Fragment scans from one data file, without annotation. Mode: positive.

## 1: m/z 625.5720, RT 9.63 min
305.2944;34
333.3293;146
349.2894;28
350.6824;89
351.3831;999
352.3552;109
353.4282;15
368.3472;22
369.3561;369
370.4130;35
371.4490;12
387.4350;10
589.4761;21
603.2240;13
606.6750;159
607.4568;447
608.3807;102
616.4076;28

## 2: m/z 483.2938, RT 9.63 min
240.0967;40
248.1818;28
256.0648;294
257.1196;27
361.2359;999
362.2443;201
436.4154;15
462.2612;22
463.3444;27
464.3330;14
471.5345;24
472.5055;20

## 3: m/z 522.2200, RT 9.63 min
280.2610;124
296.1595;669
391.0911;130
393.2055;198
401.2725;149
408.1906;151
409.1278;167
423.1910;178
431.1704;129
436.2298;147
437.5343;125
457.4852;139
462.3295;172
463.1388;141
465.0461;130
468.5190;126
473.2191;150
476.3698;169
477.4211;177
478.1875;190
486.1849;141
491.0633;172
503.1895;831
504.1862;999
505.2661;285
511.9567;950
512.7904;486
513.4271;408

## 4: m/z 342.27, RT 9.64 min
116.1203;999
117.1144;49
183.2287;35
213.1757;30
226.2264;23
229.2405;26
244.1188;45
254.2196;35
270.1230;30
273.0995;21
281.3517;29
283.1855;30
284.3004;45
295.1518;29
296.0714;27
297.2866;57
299.3432;22
305.3386;22
307.0640;31
313.2256;25
322.0298;20
323.1423;81
324.3182;608
325.2946;242
326.2818;92
334.1509;25
335.7523;38
336.6897;34

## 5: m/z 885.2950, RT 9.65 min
527.0616;155
533.1793;132
542.2339;216
543.2181;741
569.1364;144
570.1458;255
571.1661;241
639.3778;151
691.0324;126
753.4163;148
782.3336;158
804.0978;126
810.5240;133
824.3339;148
825.2684;133
839.3953;186
840.3474;168
841.3549;232
842.3959;206
843.4254;155
848.1632;237
849.3477;234
854.1414;232
865.5262;333
866.3873;594
867.4054;999
868.4000;500
869.2610;170

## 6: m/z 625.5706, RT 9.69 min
280.1437;55
305.2214;53
323.3581;97
325.0917;83
331.3282;119
333.2652;87
349.2873;706
350.3427;68
351.3350;587
352.3974;65
367.3766;379
369.3713;219
377.2747;135
395.3533;57
428.0886;55
509.2277;65
533.0683;59
587.2117;60
595.3200;55
601.1714;62
604.3578;365
605.3694;999
606.2958;236
607.3193;66
610.4738;56
613.4980;331
614.5360;179
615.5165;66

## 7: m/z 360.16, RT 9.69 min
129.1385;277
130.1099;147
147.0694;238
213.1394;133
228.2569;310
229.1551;230
242.2175;161
246.1384;149
247.1059;219
263.2341;157
270.2879;120
299.2031;123
300.2263;129
303.1130;133
313.0079;114
315.1255;175
317.2414;110
323.2076;191
325.2039;598
331.3629;135
341.2174;999
342.1949;624
343.1051;359
344.2197;183
350.1870;580
350.8969;308
351.9655;456
352.9898;131

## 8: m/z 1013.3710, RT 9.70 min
347.1885;73
365.2190;39
509.1411;361
510.3187;78
527.1742;260
528.3048;56
569.1970;30
629.2035;85
630.2152;33
671.2010;487
672.3213;136
689.2419;642
690.3312;243
731.2546;33
791.3269;96
792.4030;37
833.2806;560
834.2635;220
851.2549;923
852.2307;359
893.2053;281
894.2467;131
953.2614;999
954.2477;452
994.3007;21
995.3257;155
996.2509;89
997.7153;24

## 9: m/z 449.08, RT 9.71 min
175.1511;196
176.1947;85
221.0818;592
222.0640;500
223.0357;587
255.1185;81
329.0969;108
330.1607;90
334.2649;82
358.8278;188
365.1830;149
381.0756;685
383.4628;95
402.9737;999
404.1108;145
405.3279;84
412.2994;80
413.3359;109
414.2166;72
420.1820;72
430.1931;698
431.1430;516
432.1767;178
436.1172;97
437.1472;91
439.1467;370
440.0041;311
440.9456;161

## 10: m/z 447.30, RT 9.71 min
175.1408;174
187.0842;20
203.1079;37
219.0963;52
220.2341;132
221.1300;999
222.0384;84
226.2018;22
246.1125;19
276.2933;19
317.1655;20
329.3374;18
333.2806;22
356.2161;18
372.2030;19
386.3213;21
400.2130;18
402.3864;19
410.2962;18
411.2152;15
412.3093;17
416.1270;25
428.2361;125
429.2624;290
430.2959;89
431.7544;16
437.5169;134
440.0896;17

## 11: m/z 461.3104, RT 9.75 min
188.1206;15
189.1029;11
190.1249;13
218.0872;71
219.1249;36
234.0809;116
235.0891;84
236.0893;999
247.1124;17
248.1810;16
341.3847;31
344.1352;11
371.1817;12
425.0855;11
442.3174;36
443.2296;68
444.1790;112
452.3857;28

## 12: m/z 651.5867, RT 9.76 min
306.1420;60
307.2576;67
331.3735;233
349.2653;971
350.3659;79
367.3781;451
377.2879;577
378.3582;89
395.3245;164
396.3050;65
487.0948;51
519.5426;71
534.3283;70
551.1294;74
588.4514;56
604.2576;50
605.2729;55
612.3109;49
613.3786;60
621.4658;56
622.6229;49
630.3273;255
631.3662;999
632.3745;279
633.3638;50
639.0720;225
639.9867;117
641.0037;56

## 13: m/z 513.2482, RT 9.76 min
263.1826;18
270.2062;11
272.1478;98
273.0318;63
274.1736;56
344.2637;36
353.1524;57
353.8631;29
383.3113;27
393.2615;354
394.2377;999
395.2176;773
396.3339;128
401.4576;29
425.2705;25
427.3784;17
434.1165;57
434.7943;42
456.3903;12
467.3742;12
471.1688;30
496.2155;39
497.2621;46
498.1887;50
499.3112;28
505.2268;59
506.1033;42
506.9967;37

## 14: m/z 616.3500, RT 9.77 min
273.1284;79
451.1223;37
469.0844;38
485.2679;44
497.3048;72
498.3609;364
499.2916;146
500.3080;35
501.3699;42
502.4250;44
512.3145;31
516.2417;41
526.2183;35
543.1018;72
544.3195;42
557.2118;999
558.2322;337
559.5065;35
571.2218;47
572.3698;43
573.3237;38
586.0106;34
597.2507;216
598.2701;327
599.3463;131
605.8742;74
606.5911;167
607.4958;110

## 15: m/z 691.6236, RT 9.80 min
347.0487;155
348.1497;221
349.2798;113
365.1376;111
366.1760;107
373.3572;207
377.2672;113
391.2938;999
392.4310;190
409.3752;434
497.2956;230
509.1224;207
510.2032;524
511.2987;120
527.1824;271
528.1801;594
529.1830;173
549.5034;139
629.2477;86
630.2485;497
631.3286;177
671.7820;86
672.5734;311
673.4592;464
674.3409;253
675.4384;73
681.1863;117
682.0995;99

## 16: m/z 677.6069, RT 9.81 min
263.2098;21
335.3755;37
336.2303;48
359.3530;137
360.2932;144
361.4197;60
377.3636;842
378.3503;999
379.3464;291
380.3014;41
395.3271;300
396.2967;324
397.3629;96
398.4110;24
426.4064;49
427.2791;29
485.2796;26
507.4438;172
508.2728;96
516.2007;23
588.9739;26
633.0005;23
642.3344;44
660.3898;843
661.4968;306
662.4825;90
669.1387;42
669.9800;34

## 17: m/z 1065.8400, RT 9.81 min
783.7874;92
833.2440;116
871.0438;121
902.4005;110
917.7362;91
932.2041;84
944.6090;165
948.9359;104
949.8234;94
950.5818;161
951.6531;106
962.0953;199
975.0911;95
1002.3818;97
1020.4377;324
1021.5878;247
1022.5579;101
1026.4844;106
1028.4666;106
1029.3934;90
1030.3827;130
1032.5352;111
1034.6012;169
1038.7059;118
1046.3826;642
1047.4181;999
1048.5614;422
1049.7792;81

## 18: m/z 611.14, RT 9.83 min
382.2814;227
448.1898;119
449.1033;147
479.2386;189
482.3816;155
483.2592;120
490.1699;138
495.2866;324
507.8821;154
542.1373;129
550.2723;202
551.2278;274
552.4420;140
557.3980;139
565.5887;176
566.4069;286
567.2109;291
568.2678;123
573.6184;177
580.1772;127
591.6539;126
592.3307;937
593.3154;513
594.3540;245
595.4938;121
601.0723;999
602.0239;313
603.1216;128

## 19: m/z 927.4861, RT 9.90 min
533.1914;165
732.1483;112
769.3917;122
780.3352;121
797.4445;118
799.2245;160
810.8693;115
811.9856;120
813.0083;157
814.3386;112
836.9231;164
851.2598;304
852.2450;310
853.2477;160
866.0819;178
868.1188;188
869.2355;122
882.3743;283
883.3760;252
891.4226;115
895.7230;133
897.3075;112
904.2053;148
907.3140;464
908.3864;999
909.4362;927
910.4008;485
917.5715;124

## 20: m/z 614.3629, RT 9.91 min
271.0848;376
419.0340;31
443.2196;118
451.2518;31
466.2399;30
482.2956;31
486.3299;40
497.2542;999
499.3801;31
500.2335;53
527.3734;30
529.3521;33
555.3212;82
556.4645;38
567.1908;74
569.2795;72
570.4116;38
571.3416;34
585.3149;38
586.4783;30
594.6506;31
595.4237;209
596.3298;189
597.1767;114
603.7587;63
604.5923;126
605.5798;113
606.7543;36

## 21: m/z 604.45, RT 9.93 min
343.1824;165
353.2114;222
442.9062;189
472.2728;252
474.5071;163
475.4844;177
476.4003;148
486.4879;154
488.4772;184
489.4537;253
490.2768;226
503.9922;212
527.1075;451
543.2708;191
545.4725;145
557.3851;215
559.2605;255
561.2139;149
567.3513;171
569.4102;148
573.5193;168
577.5217;145
581.7062;225
585.3473;999
586.2681;944
587.3330;614
594.5748;899
595.5928;363

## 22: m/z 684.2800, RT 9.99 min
441.2681;137
488.9489;124
555.3205;180
565.3301;123
568.3176;136
569.3707;141
570.3860;161
571.3739;129
572.6445;151
586.4353;177
594.1848;130
597.4852;132
617.1068;123
622.5375;115
637.3140;134
639.3514;236
640.2328;256
641.2700;123
645.4287;119
648.4199;169
653.8531;127
665.2655;885
666.3586;999
667.3676;259
671.2678;152
673.8059;300
674.5900;590
675.6852;154

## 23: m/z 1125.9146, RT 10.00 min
781.6542;377
791.6544;190
832.8270;227
837.2122;190
926.4304;840
927.5939;247
962.0702;194
963.0914;213
996.5870;204
1010.7831;192
1012.4995;200
1022.3037;183
1028.6656;217
1031.1218;305
1036.2662;246
1055.3430;187
1063.5435;297
1077.6207;253
1080.2250;359
1081.1868;240
1093.5416;185
1094.5272;344
1106.2471;804
1107.2255;940
1108.4124;999
1109.6360;276
1111.0947;270
1111.9167;224

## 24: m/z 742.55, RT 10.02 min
497.3944;363
498.4475;148
514.3693;104
526.7567;174
527.3568;579
601.4374;148
613.2891;152
614.1980;103
615.2047;124
626.4550;130
627.3230;126
628.2779;104
629.1276;105
679.7234;122
688.4029;99
697.3335;125
698.3633;290
699.3784;335
706.3005;137
710.9640;170
715.2596;136
719.9110;150
723.3203;759
724.3839;999
725.3131;392
726.3149;117
732.5070;428
733.5857;156

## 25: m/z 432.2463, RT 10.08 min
263.2778;86
269.1297;94
286.2397;102
300.2145;119
303.2759;104
311.1859;87
333.3437;98
334.2672;89
341.1768;100
343.1394;124
370.1603;85
371.2314;90
387.2714;159
388.3627;97
395.2167;131
396.3462;120
397.2950;154
403.1428;89
413.3546;653
414.2919;754
415.2348;999
416.4319;159
419.3196;166
420.2458;91
421.1628;83
422.1280;338
422.9688;506
424.0657;255

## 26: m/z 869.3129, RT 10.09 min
453.1748;259
454.2042;275
526.3755;165
527.1744;999
543.3757;90
675.0948;99
688.1870;118
689.1622;92
705.3003;96
706.2712;267
740.3356;98
749.3295;92
754.3674;102
771.7214;133
778.0299;98
807.5690;102
808.2828;380
809.3011;182
824.4106;128
825.3988;132
826.4822;151
832.3097;119
833.4799;101
849.3093;219
850.3025;639
851.2708;859
852.2760;285
853.4318;109

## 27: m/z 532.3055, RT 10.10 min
288.2370;142
384.1304;175
385.2073;144
401.3759;148
403.3375;105
416.2932;187
417.2395;140
418.2609;126
419.3117;115
432.4075;109
441.1737;185
442.3019;107
471.0526;113
473.7903;208
487.3397;118
488.2338;123
495.2477;122
496.2163;142
503.0446;103
509.2992;155
513.2564;940
514.2174;700
515.3307;285
516.4023;113
519.4329;115
522.1045;999
523.0148;536
523.9111;202

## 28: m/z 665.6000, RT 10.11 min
259.1570;54
349.3751;48
351.4042;146
365.3740;56
377.2248;79
378.4200;73
391.3677;999
392.4363;146
409.4647;399
494.3081;57
499.2219;61
517.3651;53
524.0417;180
525.0863;66
542.0390;226
543.1217;76
619.2902;71
620.4109;72
621.4621;66
628.2054;54
629.3293;70
636.1111;51
646.2722;328
647.3991;627
648.3372;269
649.4138;81
655.5492;160
656.5991;63

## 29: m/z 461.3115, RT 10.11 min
188.1336;139
232.2037;136
234.1729;937
245.1935;123
296.1679;116
311.1935;109
343.1771;108
344.0476;100
345.2567;138
360.3586;98
368.3303;102
369.1764;110
397.3609;106
399.1888;167
400.6696;97
401.4084;96
412.9839;110
414.1289;136
415.1713;220
422.2725;166
424.2820;105
429.7545;96
440.2650;999
441.2460;504
442.3837;161
446.1086;178
449.4757;729
450.2202;216

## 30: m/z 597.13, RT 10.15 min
255.1129;999
263.2645;55
323.2916;84
344.0782;79
345.0859;110
351.3373;95
353.2315;93
369.4062;40
425.3792;142
426.1494;211
426.8473;47
434.2699;204
435.2838;70
506.1801;51
507.0273;126
515.3276;240
516.2332;43
528.0932;133
549.8885;74
551.0339;58
553.4075;36
566.2926;66
578.4058;213
579.3506;203
580.2250;46
584.7963;49
587.1524;230
588.0000;90

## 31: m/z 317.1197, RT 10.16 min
129.0948;200
129.9980;199
147.1789;456
158.1695;159
185.2314;128
196.0767;250
199.1713;118
203.2280;291
211.1476;111
227.0710;212
228.2174;285
242.1215;113
254.1947;111
256.2350;185
257.2986;156
271.0707;164
272.2229;229
273.3260;118
280.2318;116
282.0416;120
286.9913;130
298.1293;773
299.2126;908
300.2358;270
306.9252;341
307.9567;999
308.8221;156
310.3490;155

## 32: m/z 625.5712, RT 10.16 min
305.3815;27
309.2834;35
333.3287;80
334.3502;105
351.2874;654
352.3462;968
353.3768;138
369.2862;242
370.3660;362
371.3932;43
372.3064;24
383.2742;40
511.3798;26
512.4815;40
513.3950;35
514.3043;26
543.1490;93
581.0177;78
582.0513;28
583.1045;33
590.7227;27
592.4200;26
608.3820;999
609.3833;223
610.3073;96
615.6366;29
617.6304;75
618.5884;67

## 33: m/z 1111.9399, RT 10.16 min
651.4371;275
652.5244;224
784.9565;234
786.5674;212
851.4532;218
950.1429;224
955.3860;184
979.7588;208
984.2649;161
986.0513;198
1025.3060;177
1029.3693;242
1047.7457;169
1048.7346;209
1050.3911;286
1065.9008;175
1066.6267;183
1067.4872;333
1071.2751;195
1074.7371;332
1076.3340;224
1080.5574;176
1084.6165;319
1087.7437;217
1089.8719;293
1092.2391;721
1093.2512;895
1094.3245;999

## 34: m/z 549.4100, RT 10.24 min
384.2518;165
386.2085;113
399.1570;138
402.2539;129
419.1216;123
429.1536;207
433.2827;151
435.3244;107
451.5088;105
459.1205;203
460.3466;460
483.3456;162
487.3918;104
489.1556;107
491.1788;99
492.5927;166
503.5866;105
504.3690;232
505.3742;100
511.9474;138
513.3127;205
530.2388;999
531.2396;769
532.3297;333
533.3593;149
538.7258;266
539.4927;605
540.4577;417

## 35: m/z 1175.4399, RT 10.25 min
509.2148;206
527.2745;98
569.3245;38
629.2045;35
671.2456;333
672.2660;78
689.2305;270
690.3503;53
731.2267;63
791.2651;70
833.2180;340
834.3096;83
851.2423;520
852.1836;122
893.2833;176
894.3132;45
953.2828;61
995.2921;443
996.3684;97
1013.2482;670
1014.3199;203
1055.2502;959
1056.2711;300
1085.3888;55
1115.2900;999
1116.3551;204
1157.3639;111
1158.3867;29

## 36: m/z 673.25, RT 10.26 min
330.2723;100
347.2559;113
446.1154;98
500.4933;113
508.5008;155
509.1792;197
510.2626;467
511.3459;135
525.5444;106
526.4012;124
541.4417;103
543.6165;112
544.4207;148
557.3837;253
558.5054;101
559.4763;434
612.7041;132
628.3027;248
629.3023;217
636.2628;119
641.8212;93
642.6616;171
650.2029;96
654.3292;999
655.3303;784
656.4321;325
662.8545;234
663.9018;256

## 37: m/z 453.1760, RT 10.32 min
211.0627;364
244.2887;272
313.3804;221
325.1191;183
336.3675;209
339.2332;209
343.2671;187
364.0241;201
365.0065;257
398.4696;196
408.0955;220
409.0763;275
410.1536;337
411.0118;339
412.4589;325
415.4049;244
420.3424;297
427.1714;277
431.8132;182
436.1382;999
437.2441;979
438.3183;471
441.0002;436
442.3020;271
443.4791;214
445.0301;934
446.0362;810
446.9767;888

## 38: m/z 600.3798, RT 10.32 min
254.9342;81
257.0910;332
406.2241;46
428.4076;104
437.2585;59
438.1246;44
480.2152;45
481.1917;73
482.3272;321
483.3475;999
485.3865;49
486.4061;79
509.2946;51
527.2814;143
543.0292;101
546.9620;43
555.3936;54
556.2507;46
557.3396;51
561.6194;46
568.2997;44
572.7888;62
581.4171;250
582.3505;241
583.2618;181
584.3173;53
590.2507;162
591.1540;176

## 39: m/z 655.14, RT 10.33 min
333.3435;42
334.2913;45
351.3581;298
352.3545;276
353.3918;203
360.3399;30
361.2881;48
369.3420;140
370.3540;69
371.4065;72
377.3071;214
378.3311;408
379.3264;494
380.2963;97
381.1936;30
395.3247;55
396.3371;142
397.3343;201
398.3773;34
527.3094;37
611.2618;33
612.4667;32
635.3980;999
636.4274;269
637.3690;167
638.4369;76
644.8197;36
645.6124;79

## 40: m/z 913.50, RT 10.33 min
498.4350;242
579.6720;218
660.5048;148
669.5659;167
670.6093;168
685.3723;156
741.3962;185
742.3885;358
750.4364;207
751.1611;175
792.8656;172
798.5050;205
824.0647;246
831.4872;153
852.1099;250
859.5422;152
867.2062;225
868.4321;227
869.4801;225
870.6593;242
877.3912;141
878.3669;190
883.1366;191
891.9866;172
894.3435;803
895.3298;999
896.2102;895
897.4716;252

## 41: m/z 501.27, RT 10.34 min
226.1467;18
258.1448;31
259.2156;29
274.1281;79
275.0703;63
276.1616;36
298.1394;37
379.2878;398
380.2841;999
381.3066;367
382.2711;68
385.2314;20
387.3312;26
388.2390;17
411.1913;20
420.4585;18
429.2337;52
455.1361;24
456.3803;18
457.3056;21
482.2813;101
483.2282;102
484.2090;57
485.2964;22
488.5782;18
491.0969;56
492.1456;63
493.2259;27

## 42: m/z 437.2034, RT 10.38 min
210.1024;120
265.2583;111
273.2821;121
274.1674;125
303.0931;999
304.1854;309
323.1306;112
345.2795;114
346.1099;203
346.9539;206
355.2715;239
380.0997;166
390.1840;125
391.1194;186
392.2258;128
400.4324;136
401.3600;131
406.1957;122
407.2592;122
418.2057;516
419.2318;715
420.1119;313
422.0807;118
424.6886;125
426.5184;173
427.4744;579
428.4572;559
429.4372;121

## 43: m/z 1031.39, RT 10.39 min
527.3538;82
687.4678;25
705.1914;67
706.2112;92
707.0480;32
812.9932;30
850.3544;106
851.4507;45
867.4385;126
868.2534;279
869.1484;108
869.9731;38
909.4286;33
910.2484;44
915.3602;29
924.9309;35
928.8259;26
931.5049;29
939.9802;24
968.4208;38
970.2051;999
971.2360;358
972.1237;70
986.7842;25
1001.5543;40
1012.1725;123
1013.1462;194
1014.0703;102

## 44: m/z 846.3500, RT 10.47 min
503.2928;158
603.3370;132
604.4156;109
675.2998;133
683.3429;112
716.4121;123
717.3950;150
718.4257;122
725.0641;115
727.2804;108
730.2708;131
732.2961;108
747.3713;120
773.6931;108
785.2029;110
800.0020;117
801.2762;203
802.3282;233
809.4883;109
810.5228;122
811.3086;110
822.7343;114
827.2715;999
828.2952;642
829.3291;257
830.3936;114
835.7892;171
836.5985;143

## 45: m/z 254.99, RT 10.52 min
121.0522;22
123.0524;82
139.9517;11
150.8508;20
156.1103;14
158.0110;15
163.0044;14
164.9815;392
166.1603;32
176.9755;162
185.2216;13
194.0719;594
195.1087;999
196.0929;100
197.1467;36
209.0021;106
211.1607;15
212.1509;34
213.0841;10
218.9784;66
220.1508;64
231.2302;10
237.0988;662
238.2049;78
239.2734;32

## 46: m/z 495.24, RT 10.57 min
241.1908;52
242.1680;48
272.1309;62
333.0800;49
367.3118;56
375.1583;999
380.1660;54
381.1959;63
382.1715;82
423.4920;77
430.7988;54
434.1615;57
437.5290;76
438.6669;56
448.1155;76
449.2147;127
450.3038;53
451.2152;93
452.0283;49
459.2242;92
466.3041;70
476.2626;359
477.2942;418
478.3045;150
480.8403;86
483.0939;75
485.4749;448
486.5555;258

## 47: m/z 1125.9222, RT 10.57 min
651.5820;219
652.5522;310
836.5200;121
953.8333;96
954.4370;105
964.4674;123
965.5258;119
967.2146;95
977.3556;138
997.9806;109
998.8634;103
1008.8885;120
1013.1813;208
1041.2412;132
1052.6915;179
1067.1528;108
1072.4065;131
1081.6526;140
1082.7721;210
1083.8871;98
1091.1912;185
1092.1736;124
1093.5535;151
1096.7651;135
1108.3348;538
1109.5153;999
1110.5969;655
1114.3188;138

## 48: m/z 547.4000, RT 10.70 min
295.1586;90
384.4745;78
397.3901;75
399.2841;82
400.2498;82
415.2176;999
416.3053;107
417.2822;103
426.0482;79
427.3095;134
432.2144;86
433.2704;101
457.1191;79
458.3108;66
486.1694;68
487.3082;90
489.1977;125
501.4676;91
502.3213;71
510.2916;135
511.3906;108
528.2054;514
529.2625;575
530.3198;192
534.2595;70
537.1772;351
537.8256;259
538.4425;270

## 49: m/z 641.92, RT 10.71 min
509.4835;91
512.2561;127
521.2563;101
525.3082;88
528.2642;127
541.6570;101
551.3062;123
579.0849;90
580.3330;110
581.2733;151
587.6959;112
595.5190;91
596.2625;143
597.2056;125
605.3522;148
610.2253;133
611.2208;154
612.7620;90
613.9933;153
619.2234;114
622.2192;435
623.2590;999
624.3389;456
625.2783;147
630.2219;98
631.4861;205
632.2974;298
633.0736;122

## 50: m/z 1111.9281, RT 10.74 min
605.3171;155
623.2099;166
724.9476;128
785.1815;543
786.1730;255
947.3523;127
955.7621;293
958.3722;142
980.1241;144
989.9371;157
990.5509;154
1020.1279;196
1049.2322;139
1059.4601;180
1064.2264;321
1065.3636;219
1066.2173;222
1068.6422;139
1076.8453;246
1077.9459;143
1078.7196;235
1081.7281;217
1088.3870;256
1089.6156;186
1090.3413;669
1091.3726;999
1092.3385;590
1096.8699;591

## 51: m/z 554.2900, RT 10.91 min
211.0723;182
415.1511;178
422.3946;129
426.2961;180
433.0123;216
436.4356;145
439.3443;129
440.3766;162
441.2025;173
446.0365;136
463.4280;116
482.3366;119
491.6654;173
493.0357;265
495.1695;148
508.4854;122
509.2267;211
510.2538;213
511.5523;157
515.0763;140
529.4495;119
530.6050;152
535.1797;999
536.2206;766
537.3074;481
543.7412;355
544.5099;858
545.4595;299

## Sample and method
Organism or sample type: Pseudomonas
Instrument: LTQ FT
Study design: Bacterial colonies of many Bacillus and Pseudomonas strains were analysed by nanoDESI MS/MS to build a molecular network of their metabolites. The design compares strains across two genera without treatments.
Method: nanoDESI LTQ FT
Material: bacterial colony
Study: MS/MS networking guided analysis of molecule and gene cluster families - Figure 1
